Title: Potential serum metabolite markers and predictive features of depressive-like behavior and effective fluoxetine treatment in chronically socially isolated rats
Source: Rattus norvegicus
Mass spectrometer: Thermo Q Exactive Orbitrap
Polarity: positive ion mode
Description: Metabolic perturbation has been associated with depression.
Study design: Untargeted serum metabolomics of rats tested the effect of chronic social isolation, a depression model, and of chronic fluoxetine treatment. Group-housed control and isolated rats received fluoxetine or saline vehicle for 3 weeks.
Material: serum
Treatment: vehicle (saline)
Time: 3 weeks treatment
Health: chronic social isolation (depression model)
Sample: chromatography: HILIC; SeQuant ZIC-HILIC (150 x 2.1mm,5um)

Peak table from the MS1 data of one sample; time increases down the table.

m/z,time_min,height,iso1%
197.0003,10.11,4.1e5,-
182.9847,10.16,1.6e6,-
154.9897,10.16,7.9e5,-
138.9949,10.16,5.9e5,-
144.9818,10.16,5.0e5,-
224.0110,10.16,2.5e5,-
166.0858,10.16,2.2e5,-
116.0642,10.21,1.0e6,-
104.0699,10.21,9.0e5,-
203.1498,10.21,4.2e5,-
197.1027,10.21,3.6e5,-
342.3356,10.21,1.3e5,-
121.0806,10.27,9.9e5,-
138.0518,10.27,8.4e5,-
257.0209,10.27,3.2e5,-
68.0495,10.27,2.3e5,-
98.0599,10.27,1.2e5,-
124.0389,10.32,5.2e5,-
158.0807,10.32,4.2e5,-
148.0965,10.32,3.8e5,-
758.5676,10.32,2.2e5,46
231.1444,10.32,1.5e5,-
521.3421,10.32,1.4e5,-
142.0860,10.32,1.0e5,-
786.5967,10.32,8.8e4,-
810.5961,10.32,8.4e4,-
83.0398,10.32,6.0e4,-
178.0858,10.38,1.4e6,-
456.1852,10.38,9.0e5,24
79.0289,10.38,3.9e5,-
130.1588,10.38,3.3e5,-
230.1492,10.38,1.4e5,-
83.0678,10.38,1.1e5,-
312.1100,10.38,8.9e4,-
242.0751,10.38,8.8e4,-
498.3446,10.38,5.3e4,-
88.0504,10.38,5.3e4,-
381.2585,10.38,4.6e4,-
97.0395,10.38,4.6e4,-
228.1954,10.38,4.5e4,-
97.0758,10.38,4.3e4,-
245.1489,10.43,1.3e6,12
88.0755,10.43,4.9e5,-
132.0653,10.43,3.7e5,-
213.1229,10.43,9.0e4,-
173.0781,10.43,8.1e4,-
151.0962,10.43,7.5e4,-
128.1068,10.43,5.8e4,-
80.9478,10.43,5.4e4,-
218.1382,10.43,4.4e4,-
168.1227,10.43,4.0e4,-
217.1042,10.43,3.0e4,-
92.0367,10.43,2.3e4,-
134.0809,10.49,9.8e5,-
64.0159,10.49,7.8e5,-
123.0550,10.49,6.6e5,-
105.0421,10.49,5.9e5,-
86.0598,10.49,3.9e5,-
255.0969,10.49,3.7e5,-
230.2110,10.49,2.1e4,-
114.0661,10.54,5.7e5,-
280.1383,10.54,3.8e5,-
194.1172,10.54,2.4e5,-
196.0965,10.54,1.3e5,-
175.1073,10.54,8.4e4,-
192.1015,10.54,5.5e4,-
304.1496,10.54,5.4e4,-
106.0523,10.54,4.9e4,-
117.1022,10.54,4.1e4,-
177.1020,10.54,3.6e4,-
234.1330,10.54,3.2e4,-
254.0937,10.54,2.4e4,-
123.0852,10.60,9.3e5,9
130.1588,10.60,5.7e5,-
262.1278,10.60,5.1e5,-
102.1276,10.60,2.2e5,-
215.1386,10.60,1.7e5,-
212.0946,10.60,1.5e5,-
157.1083,10.60,1.1e5,-
127.0121,10.60,1.1e5,-
168.0385,10.60,9.9e4,-
220.0882,10.60,9.2e4,-
167.0124,10.60,6.1e4,-
240.1054,10.60,6.1e4,-
96.0442,10.60,6.0e4,-
196.9819,10.60,5.7e4,-
204.1338,10.60,5.3e4,-
122.0962,10.60,5.2e4,-
133.0633,10.60,5.1e4,-
141.9831,10.60,5.1e4,-
227.0835,10.60,5.1e4,-
181.0589,10.60,5.0e4,-
138.0911,10.60,4.7e4,-
212.1486,10.60,4.5e4,-
103.0864,10.60,3.7e4,-
107.0601,10.60,3.6e4,-
241.0813,10.60,3.3e4,-
137.1008,10.60,3.3e4,-
126.0546,10.60,3.2e4,-
146.0598,10.60,3.0e4,-
118.0530,10.60,2.4e4,-
144.9819,10.65,7.2e5,-
146.0808,10.65,5.6e5,-
72.0807,10.65,4.5e5,-
216.1338,10.65,1.2e5,-
111.0914,10.65,5.1e4,-
162.0932,10.71,6.6e5,-
247.1281,10.71,5.2e5,-
162.0851,10.71,3.5e5,-
166.0861,10.71,3.4e5,-
60.0800,10.71,2.4e5,-
162.1552,10.71,1.8e5,-
103.0388,10.76,1.3e6,-
102.0912,10.76,1.2e6,7
284.0288,10.76,1.2e6,-
140.9947,10.76,7.1e5,-
144.0649,10.76,3.6e5,-
60.0807,10.76,2.4e5,-
190.9116,10.76,2.2e5,-
212.9557,10.76,2.1e5,-
534.2947,10.76,1.3e5,-
83.0518,10.76,1.2e5,-
100.1117,10.76,1.1e5,-
79.0415,10.76,7.2e4,-
162.1255,10.82,6.0e5,-
162.0971,10.82,4.5e5,-
166.9505,10.82,4.4e5,-
274.8726,10.82,3.7e5,-
112.8956,10.82,2.7e5,-
126.9205,10.82,2.5e5,-
162.1685,10.82,2.2e5,-
442.7951,10.82,1.9e5,-
106.9504,10.82,1.5e5,-
83.0577,10.93,5.7e5,-
233.0781,10.93,2.1e5,-
103.0864,10.93,1.9e5,-
761.4264,10.93,1.4e5,-
227.0837,10.93,4.6e4,-
141.1133,10.98,7.2e5,8
195.0526,10.98,6.7e5,-
134.0810,10.98,2.8e5,-
83.0658,10.98,1.3e5,-
126.0911,10.98,1.2e5,-
158.0945,10.98,1.2e5,-
158.0810,10.98,7.9e4,-
146.1172,10.98,5.6e4,-
142.1226,10.98,4.4e4,-
64.0158,11.04,9.8e5,-
182.9848,11.04,8.4e5,-
138.9950,11.04,2.4e5,-
197.0003,11.04,2.3e5,-
224.0111,11.04,1.3e5,-
180.0214,11.04,9.7e4,-
83.0740,11.04,3.6e4,-
144.9818,11.09,1.1e6,-
123.0853,11.09,1.0e6,10
88.0755,11.09,7.7e5,-
146.9801,11.09,5.6e5,-
129.0655,11.09,5.3e5,-
158.1172,11.09,4.7e5,-
230.1514,11.09,2.2e5,-
154.9899,11.09,2.2e5,-
185.9594,11.09,2.1e5,-
266.1085,11.09,1.8e5,-
195.1223,11.09,1.8e5,-
168.0383,11.09,1.5e5,-
278.1231,11.09,1.5e5,-
247.1281,11.09,1.4e5,-
220.0883,11.09,1.3e5,-
83.0684,11.09,1.2e5,-
69.0447,11.09,1.1e5,-
126.0355,11.09,1.0e5,-
83.0520,11.09,1.0e5,-
157.1080,11.09,9.0e4,-
204.1226,11.09,8.6e4,-
131.1621,11.09,8.0e4,-
82.0524,11.09,7.1e4,-
380.2549,11.09,6.7e4,-
136.0754,11.09,5.4e4,-
168.1227,11.09,4.4e4,-
148.0964,11.15,1.4e6,-
198.0868,11.15,1.3e6,-
224.0831,11.15,1.1e6,14
163.9774,11.15,9.3e5,-
171.0759,11.15,8.4e5,-
442.1693,11.15,8.0e5,-
84.0573,11.15,7.1e5,-
207.0567,11.15,5.3e5,12
398.0319,11.15,4.9e5,-
60.0558,11.15,4.4e5,-
125.0150,11.15,4.0e5,-
166.0414,11.15,3.8e5,-
173.0917,11.15,3.6e5,-
130.0495,11.15,3.5e5,-
138.0546,11.15,3.4e5,-
179.0618,11.15,2.0e5,-
215.1385,11.15,1.3e5,-
142.0859,11.15,1.2e5,-
189.0996,11.15,1.1e5,-
151.0962,11.15,8.4e4,-
125.1072,11.15,7.6e4,-
138.0911,11.15,7.6e4,-
155.1177,11.15,7.2e4,-
111.0551,11.15,6.8e4,-
110.0599,11.15,6.6e4,-
116.1068,11.15,6.0e4,-
106.0522,11.15,5.6e4,-
122.0963,11.15,5.4e4,-
86.0598,11.20,1.3e6,-
126.0165,11.20,1.1e6,-
114.0548,11.20,5.4e5,-
161.0917,11.20,4.8e5,-
130.0860,11.20,4.5e5,-
83.0576,11.20,4.5e5,-
94.0524,11.20,3.2e5,-
68.0495,11.20,2.8e5,-
129.1020,11.20,1.9e5,-
201.1230,11.20,1.9e5,-
66.0339,11.20,1.6e5,-
154.0858,11.20,1.5e5,-
174.0870,11.20,1.3e5,-
124.0865,11.20,1.1e5,-
158.0962,11.20,6.7e4,-
174.1274,11.20,5.1e4,-
213.1229,11.26,1.4e6,-
245.0796,11.26,1.2e6,-
146.0809,11.26,5.5e5,-
162.0758,11.26,5.0e5,-
112.0755,11.26,4.4e5,-
809.4512,11.26,4.0e5,-
393.1680,11.26,2.6e5,-
182.0809,11.26,5.9e4,-
496.3385,11.31,1.4e6,23
121.0624,11.31,6.0e5,-
524.3701,11.31,5.8e5,35
520.3390,11.31,4.8e5,27
70.0651,11.31,4.4e5,-
84.0443,11.31,4.0e5,-
242.1572,11.31,3.9e5,-
544.3385,11.31,3.7e5,-
758.5671,11.31,2.7e5,49
522.3537,11.31,2.0e5,-
97.0759,11.31,1.9e5,-
98.0598,11.31,1.6e5,-
178.0860,11.31,9.2e4,-
133.0605,11.31,8.7e4,-
83.0403,11.31,6.4e4,-
85.0606,11.31,4.9e4,-
177.0744,11.42,1.5e6,-
137.0512,11.42,1.3e6,-
217.0665,11.42,4.9e5,-
81.0461,11.42,1.1e5,-
144.1016,11.47,1.2e6,-
105.0385,11.47,1.0e6,-
105.0371,11.47,2.7e5,-
105.0304,11.47,1.3e5,-
90.9677,11.47,1.1e5,-
62.9818,11.47,7.4e4,-
270.9770,11.53,1.4e6,-
106.0392,11.53,1.4e6,-
64.0137,11.53,1.3e6,-
784.8643,11.53,1.1e6,15
64.0181,11.53,1.0e6,-
65.0129,11.53,1.0e6,-
805.3447,11.53,8.7e5,57
852.8516,11.53,8.7e5,-
811.8502,11.53,8.0e5,-
771.3504,11.53,7.8e5,-
709.8697,11.53,7.7e5,-
703.3632,11.53,7.3e5,-
873.3316,11.53,6.9e5,-
777.8572,11.53,6.5e5,-
839.3370,11.53,6.3e5,-
635.3763,11.53,6.2e5,-
845.8433,11.53,5.7e5,-
669.3698,11.53,5.6e5,44
879.8383,11.53,4.8e5,-
64.0218,11.53,4.6e5,-
64.0186,11.53,4.1e5,-
542.9269,11.53,4.0e5,-
78.0946,11.53,3.9e5,-
82.0263,11.53,3.8e5,-
146.0187,11.53,3.6e5,-
338.9642,11.53,3.5e5,-
406.9520,11.53,3.4e5,-
601.3832,11.53,3.3e5,-
474.9391,11.53,3.2e5,-
64.0200,11.53,3.0e5,-
294.9250,11.53,3.0e5,-
64.0294,11.53,2.9e5,-
85.6488,11.53,2.9e5,-
710.3705,11.53,2.1e5,-
93.2022,11.53,2.0e5,-
133.0000,11.53,1.3e5,-
73.7333,11.53,1.3e5,-
80.9478,11.53,1.1e5,-
716.8776,11.58,1.4e6,14
140.0679,11.58,1.0e6,-
70.5405,11.58,7.2e5,-
743.8632,11.58,7.0e5,-
737.3575,11.58,6.3e5,62
158.9572,11.58,5.1e5,-
641.8828,11.58,4.9e5,-
90.9797,11.58,4.7e5,-
675.8761,11.58,4.5e5,-
362.9019,11.58,3.7e5,-
430.8823,11.58,3.6e5,-
532.8943,11.58,3.6e5,-
567.3893,11.58,3.3e5,-
607.8890,11.58,3.1e5,-
226.9328,11.58,2.5e5,-
64.0102,11.58,2.5e5,-
678.9006,11.58,2.3e5,-
778.3585,11.58,2.3e5,-
362.9493,11.58,2.2e5,-
184.0942,11.58,1.9e5,-
160.0756,11.58,1.9e5,-
573.8956,11.58,1.9e5,-
90.7300,11.58,1.6e5,-
107.7267,11.58,1.4e5,-
64.0026,11.58,1.4e5,-
812.3506,11.58,1.4e5,-
64.0209,11.58,1.3e5,-
202.9899,11.58,1.3e5,-
105.0555,11.58,1.2e5,-
132.9870,11.58,1.2e5,-
93.2031,11.58,1.2e5,-
458.9450,11.58,1.1e5,-
846.3453,11.58,1.1e5,-
105.0522,11.58,8.5e4,-
64.0243,11.58,7.7e4,-
153.9906,11.64,9.6e5,-
289.9650,11.64,7.0e5,-
217.1043,11.64,3.9e5,-
90.9806,11.64,3.3e5,-
610.9133,11.64,2.2e5,-
746.8878,11.64,1.8e5,-
105.0481,11.64,1.5e5,-
880.3390,11.64,1.5e5,-
594.9188,11.64,1.1e5,-
390.9566,11.64,9.5e4,-
90.9736,11.69,6.6e5,-
420.8843,11.69,1.0e5,-
689.9166,11.75,1.5e6,-
757.9035,11.75,1.1e6,-
825.8907,11.75,9.0e5,-
260.0112,11.75,8.1e5,-
105.0452,11.75,6.8e5,-
288.0068,11.75,4.1e5,-
696.3889,11.75,2.9e5,-
64.0123,11.75,2.4e5,-
130.0625,11.75,2.2e5,-
85.6488,11.75,1.2e5,-
814.8739,11.75,1.1e5,-
218.9196,11.75,9.6e4,-
231.1699,11.80,7.8e5,-
365.1049,11.80,2.5e5,-
85.0669,11.80,9.8e4,-
273.1669,11.80,7.2e4,-
304.8936,11.85,1.2e6,-
110.0198,11.85,9.6e5,-
874.9495,11.85,7.3e5,105
852.9672,11.85,6.8e5,95
885.9413,11.85,6.5e5,117
863.9589,11.85,6.4e5,96
440.8681,11.85,5.2e5,-
138.9951,11.85,5.1e5,-
897.4345,11.85,3.4e5,-
209.9456,11.85,2.7e5,-
224.0114,11.85,2.5e5,-
242.0751,11.85,1.7e5,-
239.0133,11.85,1.3e5,-
242.9249,11.85,1.1e5,-
142.0861,11.85,5.5e4,-
274.0590,11.91,5.6e5,-
240.0782,11.91,5.1e5,-
186.1058,11.91,4.7e5,-
76.0390,11.91,2.7e5,-
220.0883,11.91,9.7e4,-
255.9774,11.96,1.0e6,-
192.0371,11.96,5.5e5,-
83.0576,11.96,3.8e5,-
83.0687,11.96,7.1e4,-
94.0619,11.96,6.7e4,-
101.0708,12.02,1.5e6,-
170.0614,12.02,1.1e6,-
148.0733,12.02,9.9e5,-
102.0548,12.02,6.3e5,-
61.0398,12.02,6.2e5,-
131.0467,12.02,2.9e5,-
187.9905,12.02,2.1e5,-
150.0580,12.02,2.1e5,-
83.0569,12.02,2.0e5,-
80.0494,12.02,1.3e5,-
125.0708,12.02,1.2e5,-
82.0651,12.02,1.0e5,-
128.1068,12.02,8.9e4,-
82.0416,12.02,8.5e4,-
158.0809,12.02,4.6e4,-
79.0430,12.07,8.3e5,-
